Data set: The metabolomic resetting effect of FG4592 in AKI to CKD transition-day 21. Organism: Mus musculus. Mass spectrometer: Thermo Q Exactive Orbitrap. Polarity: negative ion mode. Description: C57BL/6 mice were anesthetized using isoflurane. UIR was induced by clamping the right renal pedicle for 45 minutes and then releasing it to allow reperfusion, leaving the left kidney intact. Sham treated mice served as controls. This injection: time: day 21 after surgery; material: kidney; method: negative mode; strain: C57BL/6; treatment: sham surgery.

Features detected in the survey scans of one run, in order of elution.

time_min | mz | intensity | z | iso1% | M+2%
1.50 | 522.849 | 2.7e5 | - | - | -
1.50 | 154.995 | 2.5e5 | - | - | -
1.50 | 440.902 | 2.3e5 | - | - | -
1.50 | 448.997 | 1.7e5 | - | - | -
1.50 | 125.023 | 1.4e5 | - | - | -
1.50 | 104.952 | 1.3e5 | - | - | -
1.50 | 227.077 | 1.1e5 | - | - | -
1.50 | 311.147 | 1.0e5 | - | - | -
1.52 | 320.901 | 4.2e5 | - | - | -
1.52 | 418.882 | 4.0e5 | - | - | -
1.52 | 434.856 | 3.9e5 | - | - | -
1.52 | 388.889 | 3.8e5 | - | - | -
1.52 | 606.810 | 3.8e5 | - | - | -
1.52 | 674.798 | 3.2e5 | - | - | -
1.52 | 164.038 | 3.2e5 | - | - | -
1.52 | 456.877 | 3.0e5 | - | - | -
1.52 | 472.851 | 2.9e5 | - | - | -
1.52 | 198.945 | 2.5e5 | - | - | -
1.52 | 146.081 | 2.5e5 | - | - | -
1.52 | 381.009 | 1.5e5 | - | - | -
1.52 | 254.906 | 1.1e5 | - | - | -
1.52 | 215.044 | 1.1e5 | - | - | -
1.55 | 236.940 | 3.9e5 | - | - | -
1.55 | 309.101 | 3.1e5 | - | - | -
1.55 | 252.914 | 2.5e5 | - | - | -
1.55 | 255.073 | 1.4e5 | - | - | -
1.55 | 270.901 | 1.2e5 | - | - | -
1.55 | 370.899 | 1.0e5 | - | - | -
1.55 | 187.001 | 8.2e4 | - | - | -
1.57 | 307.152 | 3.3e5 | - | - | -
1.57 | 409.016 | 3.1e5 | - | - | -
1.57 | 247.063 | 2.7e5 | - | - | -
1.57 | 336.099 | 1.5e5 | - | - | -
1.57 | 234.098 | 1.4e5 | - | - | -
1.57 | 297.121 | 1.2e5 | - | - | -
1.57 | 236.114 | 7.9e4 | - | - | -
1.57 | 180.930 | 7.6e4 | - | - | -
1.57 | 246.067 | 7.4e4 | - | - | -
1.60 | 155.058 | 4.5e5 | - | - | -
1.60 | 317.147 | 4.1e5 | - | - | -
1.60 | 189.087 | 3.9e5 | - | - | -
1.60 | 334.126 | 3.4e5 | - | - | -
1.60 | 156.077 | 3.1e5 | - | - | -
1.60 | 277.141 | 3.0e5 | - | - | -
1.60 | 253.093 | 1.7e5 | - | - | -
1.60 | 158.045 | 1.5e5 | - | - | -
1.60 | 303.084 | 1.1e5 | - | - | -
1.60 | 232.046 | 8.5e4 | - | - | -
1.60 | 118.040 | 7.2e4 | - | - | -
1.60 | 263.125 | 6.6e4 | - | - | -
1.60 | 295.103 | 3.9e4 | - | - | -
1.62 | 147.065 | 4.1e5 | - | - | -
1.62 | 137.034 | 3.9e5 | - | - | -
1.62 | 141.066 | 2.3e5 | - | - | -
1.62 | 185.022 | 2.3e5 | - | - | -
1.62 | 204.087 | 2.1e5 | - | - | -
1.62 | 174.101 | 2.0e5 | - | - | -
1.62 | 230.126 | 1.9e5 | - | - | -
1.62 | 115.919 | 1.9e5 | - | - | -
1.62 | 218.067 | 1.7e5 | - | - | -
1.62 | 185.093 | 1.4e5 | - | - | -
1.62 | 173.096 | 8.9e4 | - | - | -
1.62 | 154.051 | 8.1e4 | - | - | -
1.62 | 219.110 | 6.7e4 | - | - | -
1.62 | 132.037 | 4.1e4 | - | - | -
1.62 | 237.062 | 3.3e4 | - | - | -
1.65 | 133.049 | 4.7e5 | - | - | -
1.65 | 339.141 | 4.3e5 | - | - | -
1.65 | 252.120 | 4.2e5 | - | - | -
1.65 | 91.002 | 3.9e5 | - | - | -
1.65 | 147.029 | 3.6e5 | - | - | -
1.65 | 255.988 | 3.5e5 | - | - | -
1.65 | 378.122 | 3.3e5 | - | - | -
1.65 | 306.088 | 3.2e5 | - | - | -
1.65 | 159.076 | 3.1e5 | - | - | -
1.65 | 146.081 | 2.6e5 | - | - | -
1.65 | 325.126 | 2.5e5 | - | - | -
1.65 | 349.126 | 2.1e5 | - | - | -
1.65 | 227.104 | 1.8e5 | - | - | -
1.65 | 366.189 | 1.7e5 | - | - | -
1.65 | 258.075 | 1.7e5 | - | - | -
1.65 | 210.098 | 1.5e5 | - | - | -
1.65 | 257.983 | 1.3e5 | - | - | -
1.65 | 206.114 | 1.2e5 | - | - | -
1.65 | 100.039 | 1.2e5 | - | - | -
1.65 | 301.105 | 1.0e5 | - | - | -
1.65 | 268.104 | 9.4e4 | - | - | -
1.65 | 173.081 | 9.2e4 | - | - | -
1.65 | 362.158 | 7.0e4 | - | - | -
1.65 | 260.072 | 6.6e4 | - | - | -
1.65 | 105.029 | 5.7e4 | - | - | -
1.65 | 379.141 | 3.8e4 | - | - | -
1.65 | 365.157 | 3.4e4 | - | - | -
1.65 | 196.984 | 2.7e4 | - | - | -
1.65 | 286.081 | 2.3e4 | - | - | -
1.67 | 350.127 | 4.3e5 | - | - | -
1.67 | 382.102 | 3.1e5 | - | - | -
1.67 | 222.098 | 2.4e5 | - | - | -
1.67 | 120.011 | 2.3e5 | - | - | -
1.67 | 169.061 | 2.1e5 | - | - | -
1.67 | 380.138 | 1.9e5 | - | - | -
1.67 | 305.147 | 1.2e5 | - | - | -
1.67 | 286.105 | 1.1e5 | - | - | -
1.67 | 341.157 | 4.6e4 | - | - | -
1.67 | 335.158 | 4.6e4 | - | - | -
1.67 | 214.108 | 4.2e4 | - | - | -
1.67 | 239.016 | 4.0e4 | - | - | -
1.70 | 549.169 | 3.1e5 | - | - | -
1.70 | 132.065 | 2.5e5 | - | - | -
1.70 | 196.072 | 2.3e5 | - | - | -
1.70 | 299.099 | 2.1e5 | - | - | -
1.70 | 230.997 | 1.5e5 | - | - | -
1.70 | 183.077 | 1.2e5 | - | - | -
1.70 | 287.137 | 1.2e5 | - | - | -
1.70 | 322.210 | 9.0e4 | - | - | -
1.70 | 184.073 | 7.3e4 | - | - | -
1.70 | 368.157 | 6.3e4 | - | - | -
1.73 | 127.039 | 2.4e5 | - | - | -
1.73 | 348.142 | 1.6e5 | - | - | -
1.73 | 187.119 | 1.6e5 | - | - | -
1.73 | 366.141 | 1.6e5 | - | - | -
1.73 | 192.087 | 1.2e5 | - | - | -
1.73 | 353.157 | 9.9e4 | - | - | -
1.73 | 238.093 | 9.6e4 | - | - | -
1.73 | 144.029 | 6.0e4 | - | - | -
1.73 | 323.147 | 5.1e4 | - | - | -
1.73 | 238.129 | 5.0e4 | - | - | -
1.73 | 205.035 | 4.1e4 | - | - | -
1.73 | 300.121 | 3.8e4 | - | - | -
1.73 | 232.130 | 3.4e4 | - | - | -
1.75 | 305.136 | 3.6e5 | - | - | -
1.75 | 133.013 | 2.2e5 | - | - | -
1.75 | 148.060 | 1.5e5 | - | - | -
1.75 | 283.142 | 1.3e5 | - | - | -
1.75 | 288.121 | 1.3e5 | - | - | -
1.75 | 179.020 | 1.2e5 | - | - | -
1.75 | 193.071 | 1.2e5 | - | - | -
1.75 | 345.215 | 7.8e4 | - | - | -
1.75 | 141.012 | 4.8e4 | - | - | -
1.75 | 143.053 | 3.8e4 | - | - | -
1.75 | 315.132 | 3.2e4 | - | - | -
1.75 | 152.045 | 2.4e4 | - | - | -
1.78 | 257.126 | 4.2e5 | - | - | -
1.78 | 287.089 | 3.3e5 | - | - | -
1.78 | 188.092 | 3.3e5 | - | - | -
1.78 | 159.065 | 2.8e5 | - | - | -
1.78 | 219.014 | 2.1e5 | - | - | -
1.78 | 199.108 | 1.6e5 | - | - | -
1.78 | 261.008 | 1.6e5 | - | - | -
1.78 | 217.119 | 1.1e5 | - | - | -
1.78 | 231.098 | 9.4e4 | - | - | -
1.78 | 175.060 | 6.6e4 | - | - | -
1.78 | 332.147 | 5.8e4 | - | - | -
1.78 | 259.130 | 4.7e4 | - | - | -
1.78 | 308.099 | 2.4e4 | - | - | -
1.78 | 169.086 | 2.3e4 | - | - | -
1.80 | 196.109 | 4.5e5 | - | - | -
1.80 | 187.024 | 3.9e5 | - | - | -
1.80 | 143.081 | 3.7e5 | - | - | -
1.80 | 226.996 | 3.7e5 | - | - | -
1.80 | 245.114 | 3.5e5 | - | - | -
1.80 | 117.054 | 3.1e5 | - | - | -
1.80 | 163.060 | 1.7e5 | - | - | -
1.80 | 144.011 | 1.5e5 | - | - | -
1.80 | 200.092 | 1.4e5 | - | - | -
1.80 | 155.045 | 1.4e5 | - | - | -
1.80 | 175.024 | 1.2e5 | - | - | -
1.80 | 191.019 | 1.1e5 | - | - | -
1.80 | 228.993 | 9.8e4 | - | - | -
1.80 | 185.056 | 9.8e4 | - | - | -
1.80 | 349.162 | 9.6e4 | - | - | -
1.80 | 111.007 | 8.9e4 | - | - | -
1.80 | 186.077 | 8.4e4 | - | - | -
1.80 | 208.986 | 8.4e4 | - | - | -
1.80 | 215.103 | 8.2e4 | - | - | -
1.80 | 115.002 | 7.2e4 | - | - | -
1.80 | 109.039 | 7.1e4 | - | - | -
1.80 | 299.137 | 6.7e4 | - | - | -
1.80 | 112.987 | 6.0e4 | - | - | -
1.80 | 145.013 | 5.7e4 | - | - | -
1.80 | 189.034 | 5.4e4 | - | - | -
1.80 | 157.061 | 4.9e4 | - | - | -
1.80 | 140.070 | 4.1e4 | - | - | -
1.80 | 122.060 | 3.6e4 | - | - | -
1.80 | 200.056 | 3.1e4 | - | - | -
1.80 | 127.002 | 2.7e4 | - | - | -
1.80 | 118.021 | 2.3e4 | - | - | -
1.83 | 202.072 | 3.8e5 | 1 | 8 | -
1.83 | 325.018 | 2.4e5 | - | - | -
1.83 | 198.088 | 1.2e5 | - | - | -
1.83 | 199.999 | 8.4e4 | - | - | -
1.83 | 139.002 | 4.3e4 | - | - | -
1.86 | 146.081 | 4.2e5 | - | - | -
1.86 | 216.013 | 4.2e4 | - | - | -
1.86 | 187.051 | 2.3e4 | - | - | -
1.88 | 227.115 | 3.6e5 | 1 | 12 | -
1.88 | 160.006 | 3.1e5 | - | - | -
1.88 | 116.016 | 7.0e4 | - | - | -
1.88 | 157.050 | 6.6e4 | - | - | -
1.88 | 178.054 | 6.4e4 | - | - | -
1.88 | 217.030 | 5.1e4 | - | - | -
1.88 | 210.088 | 4.5e4 | - | - | -
1.88 | 178.071 | 2.8e4 | - | - | -
1.91 | 195.033 | 1.4e5 | - | - | -
1.91 | 154.946 | 3.3e4 | - | - | -
1.91 | 139.998 | 2.4e4 | - | - | -
1.91 | 132.922 | 2.2e4 | - | - | -
1.94 | 320.093 | 5.1e4 | - | - | -
1.94 | 218.963 | 3.1e4 | - | - | -
1.94 | 218.067 | 2.8e4 | - | - | -
1.94 | 152.001 | 2.5e4 | - | - | -
1.94 | 139.039 | 2.4e4 | - | - | -
1.94 | 286.081 | 2.3e4 | - | - | -
1.94 | 130.038 | 2.2e4 | - | - | -
1.94 | 172.946 | 2.2e4 | - | - | -
1.95 | 185.081 | 7.8e4 | - | - | -
1.95 | 141.091 | 5.2e4 | - | - | -
1.95 | 274.178 | 3.7e4 | - | - | -
1.95 | 109.028 | 3.2e4 | - | - | -
1.95 | 219.045 | 3.0e4 | - | - | -
1.95 | 161.023 | 2.8e4 | - | - | -
1.95 | 184.994 | 2.5e4 | - | - | -
1.95 | 247.963 | 2.3e4 | - | - | -
1.96 | 215.032 | 1.4e5 | - | - | -
1.96 | 229.048 | 6.2e4 | - | - | -
1.96 | 292.998 | 5.8e4 | - | - | -
1.96 | 237.041 | 4.5e4 | - | - | -
1.96 | 227.129 | 3.0e4 | - | - | -
1.96 | 177.030 | 2.8e4 | - | - | -
1.96 | 94.979 | 2.6e4 | - | - | -
1.96 | 155.009 | 2.4e4 | - | - | -
1.96 | 153.066 | 2.4e4 | - | - | -
1.97 | 239.077 | 2.9e5 | 1 | 11 | -
1.97 | 306.120 | 1.8e5 | 1 | 14 | -
1.97 | 267.110 | 7.3e4 | - | - | -
1.97 | 242.115 | 5.8e4 | - | - | -
1.97 | 128.070 | 5.1e4 | - | - | -
1.97 | 112.003 | 3.5e4 | - | - | -
1.97 | 165.030 | 2.7e4 | - | - | -
1.97 | 231.045 | 2.3e4 | - | - | -
1.97 | 88.011 | 2.2e4 | - | - | -
1.98 | 129.054 | 2.4e5 | - | - | -
1.98 | 186.040 | 9.0e4 | - | - | -
1.98 | 230.103 | 8.0e4 | - | - | -
1.98 | 187.061 | 7.5e4 | - | - | -
1.98 | 285.085 | 6.0e4 | - | - | -
1.98 | 215.115 | 5.7e4 | - | - | -
1.98 | 299.137 | 5.6e4 | - | - | -
1.98 | 238.987 | 3.8e4 | - | - | -
1.98 | 205.071 | 3.2e4 | - | - | -
1.98 | 212.999 | 2.7e4 | - | - | -
1.98 | 259.141 | 2.7e4 | - | - | -
1.98 | 206.971 | 2.5e4 | - | - | -
1.98 | 163.003 | 2.4e4 | - | - | -
1.98 | 168.041 | 2.4e4 | - | - | -
1.98 | 179.034 | 2.3e4 | - | - | -
1.98 | 152.071 | 2.3e4 | - | - | -
1.99 | 127.039 | 1.4e5 | - | - | -
1.99 | 208.934 | 7.8e4 | - | - | -
1.99 | 132.899 | 7.3e4 | - | - | -
1.99 | 99.044 | 5.4e4 | - | - | -
1.99 | 190.014 | 4.4e4 | - | - | -
1.99 | 103.002 | 3.1e4 | - | - | -
1.99 | 225.113 | 2.6e4 | - | - | -
1.99 | 217.119 | 4.2e5 | 1 | 10 | -
1.99 | 162.022 | 3.7e5 | 1 | 14 | 6
1.99 | 306.113 | 9.7e4 | - | - | -
1.99 | 434.121 | 4.6e4 | - | - | -
1.99 | 261.008 | 4.1e4 | - | - | -
1.99 | 542.071 | 2.9e4 | - | - | -
1.99 | 398.053 | 2.6e4 | - | - | -
2.01 | 258.992 | 2.4e5 | 1 | 11 | -
2.01 | 223.021 | 2.3e5 | - | - | -
2.01 | 260.024 | 1.2e5 | - | - | -
2.01 | 235.954 | 2.7e4 | - | - | -
2.01 | 152.045 | 2.4e4 | - | - | -
2.01 | 335.989 | 2.2e4 | - | - | -
2.01 | 295.152 | 1.8e5 | 1 | 12 | -
2.01 | 221.024 | 4.5e4 | - | - | -
2.01 | 107.993 | 3.9e4 | - | - | -
2.01 | 322.948 | 3.4e4 | - | - | -
2.01 | 396.988 | 3.0e4 | - | - | -
2.02 | 210.931 | 3.4e4 | - | - | -
2.03 | 273.110 | 1.4e5 | - | - | -
2.03 | 236.971 | 6.3e4 | - | - | -
2.03 | 235.082 | 5.6e4 | - | - | -
2.03 | 351.056 | 4.5e4 | - | - | -
2.03 | 273.884 | 2.4e4 | - | - | -
2.03 | 158.081 | 4.1e5 | - | - | -
2.03 | 181.994 | 3.6e5 | - | - | -
2.03 | 112.050 | 1.9e5 | - | - | -
2.03 | 135.894 | 1.4e5 | - | - | -
2.03 | 196.994 | 3.4e4 | - | - | -
2.03 | 178.036 | 3.3e4 | - | - | -
2.05 | 145.050 | 2.8e5 | - | - | -
2.05 | 442.053 | 2.6e5 | - | - | -
2.05 | 180.033 | 2.3e5 | - | - | -
2.05 | 189.076 | 9.9e4 | - | - | -
2.05 | 170.081 | 3.7e4 | - | - | -
2.07 | 274.094 | 4.6e5 | - | - | -
2.07 | 189.033 | 4.5e5 | - | - | -
2.07 | 190.017 | 3.8e5 | - | - | -
2.07 | 220.028 | 3.7e5 | - | - | -
2.07 | 299.137 | 3.6e5 | - | - | -
2.07 | 124.039 | 3.2e5 | - | - | -
2.07 | 277.087 | 2.9e5 | - | - | -
2.07 | 181.036 | 2.7e5 | - | - | -
2.07 | 230.103 | 2.7e5 | - | - | -
2.07 | 225.088 | 2.0e5 | - | - | -
2.07 | 227.104 | 1.9e5 | - | - | -
2.07 | 224.056 | 1.7e5 | - | - | -
2.07 | 216.087 | 1.6e5 | - | - | -
2.07 | 155.045 | 1.5e5 | - | - | -
2.07 | 117.074 | 1.5e5 | - | - | -
2.07 | 214.072 | 1.4e5 | - | - | -
2.07 | 242.079 | 1.4e5 | - | - | -
2.07 | 119.049 | 1.3e5 | - | - | -
2.07 | 292.087 | 7.0e4 | - | - | -
2.07 | 200.092 | 6.5e4 | - | - | -
2.07 | 213.088 | 5.6e4 | - | - | -
2.07 | 181.062 | 5.4e4 | - | - | -
2.07 | 126.055 | 4.9e4 | - | - | -
2.07 | 162.055 | 4.6e4 | - | - | -
2.07 | 141.055 | 3.7e4 | - | - | -
2.07 | 241.119 | 3.5e4 | - | - | -
2.08 | 153.029 | 4.7e5 | - | - | -
2.08 | 201.124 | 3.6e5 | - | - | -
2.08 | 171.065 | 3.6e5 | - | - | -
2.08 | 115.919 | 3.4e5 | - | - | -
2.08 | 217.108 | 3.2e5 | - | - | -
2.08 | 181.050 | 2.3e5 | - | - | -
2.08 | 281.099 | 2.3e5 | - | - | -
2.08 | 186.022 | 2.2e5 | - | - | -
2.08 | 163.039 | 2.1e5 | - | - | -
2.08 | 112.015 | 2.0e5 | - | - | -
2.08 | 192.033 | 2.0e5 | - | - | -
2.08 | 174.022 | 1.8e5 | - | - | -
2.08 | 152.034 | 1.7e5 | - | - | -
2.08 | 374.158 | 1.7e5 | - | - | -
2.08 | 191.019 | 1.6e5 | - | - | -
2.08 | 168.066 | 1.4e5 | - | - | -
2.08 | 186.077 | 1.4e5 | - | - | -
2.08 | 110.023 | 1.3e5 | - | - | -
2.08 | 100.039 | 1.2e5 | - | - | -
2.08 | 275.126 | 1.2e5 | - | - | -
2.08 | 161.081 | 1.2e5 | - | - | -
2.08 | 242.067 | 7.5e4 | - | - | -
2.08 | 170.045 | 7.3e4 | - | - | -
2.08 | 127.075 | 7.1e4 | - | - | -
2.08 | 346.056 | 6.8e4 | - | - | -
2.08 | 199.097 | 5.1e4 | - | - | -
2.08 | 165.066 | 4.9e4 | - | - | -
2.08 | 120.011 | 4.7e4 | - | - | -
2.08 | 168.030 | 3.8e4 | - | - | -
2.08 | 179.045 | 3.8e4 | - | - | -
2.08 | 154.014 | 3.5e4 | - | - | -
2.11 | 342.988 | 4.1e5 | - | - | -
2.11 | 133.013 | 3.5e5 | - | - | -
2.11 | 115.039 | 2.9e5 | - | - | -
2.11 | 360.999 | 2.0e5 | - | - | -
2.11 | 409.111 | 1.8e5 | - | - | -
2.11 | 327.024 | 1.8e5 | - | - | -
2.11 | 194.045 | 1.7e5 | - | - | -
2.11 | 211.108 | 1.0e5 | - | - | -
2.11 | 322.078 | 8.5e4 | - | - | -
2.11 | 143.070 | 8.1e4 | - | - | -
2.11 | 137.891 | 7.4e4 | - | - | -
2.11 | 208.061 | 6.0e4 | - | - | -
2.11 | 202.108 | 5.2e4 | - | - | -
2.13 | 230.013 | 1.3e5 | - | - | -
2.13 | 198.075 | 1.1e5 | - | - | -
2.13 | 260.046 | 9.7e4 | - | - | -
2.13 | 171.007 | 9.4e4 | - | - | -
2.13 | 214.021 | 9.0e4 | - | - | -
2.13 | 100.932 | 6.7e4 | - | - | -
2.13 | 243.135 | 4.8e4 | - | - | -
2.16 | 136.890 | 4.6e5 | - | - | -
2.16 | 208.934 | 4.3e5 | - | - | -
2.16 | 172.957 | 3.6e5 | - | - | -
2.16 | 203.997 | 2.5e5 | - | - | -
2.16 | 215.032 | 1.5e5 | - | - | -
2.16 | 210.931 | 1.3e5 | - | - | -
2.16 | 178.034 | 3.7e4 | - | - | -
2.17 | 135.894 | 1.6e5 | - | - | -
2.17 | 165.018 | 9.7e4 | - | - | -
2.17 | 286.913 | 8.8e4 | - | - | -
2.17 | 232.925 | 6.9e4 | - | - | -
2.17 | 288.910 | 3.4e4 | - | - | -
2.19 | 145.050 | 2.6e5 | - | - | -
2.19 | 196.054 | 2.2e4 | - | - | -
2.20 | 109.003 | 2.8e4 | - | - | -
2.20 | 188.035 | 2.6e4 | - | - | -
2.20 | 275.964 | 2.3e4 | - | - | -
2.20 | 130.038 | 2.2e4 | - | - | -
2.21 | 118.050 | 3.5e5 | - | - | -
2.21 | 90.026 | 1.7e5 | - | - | -
2.21 | 167.045 | 6.6e4 | - | - | -
2.21 | 154.946 | 4.4e4 | - | - | -
2.21 | 139.039 | 2.2e4 | - | - | -
2.22 | 89.020 | 3.3e4 | - | - | -
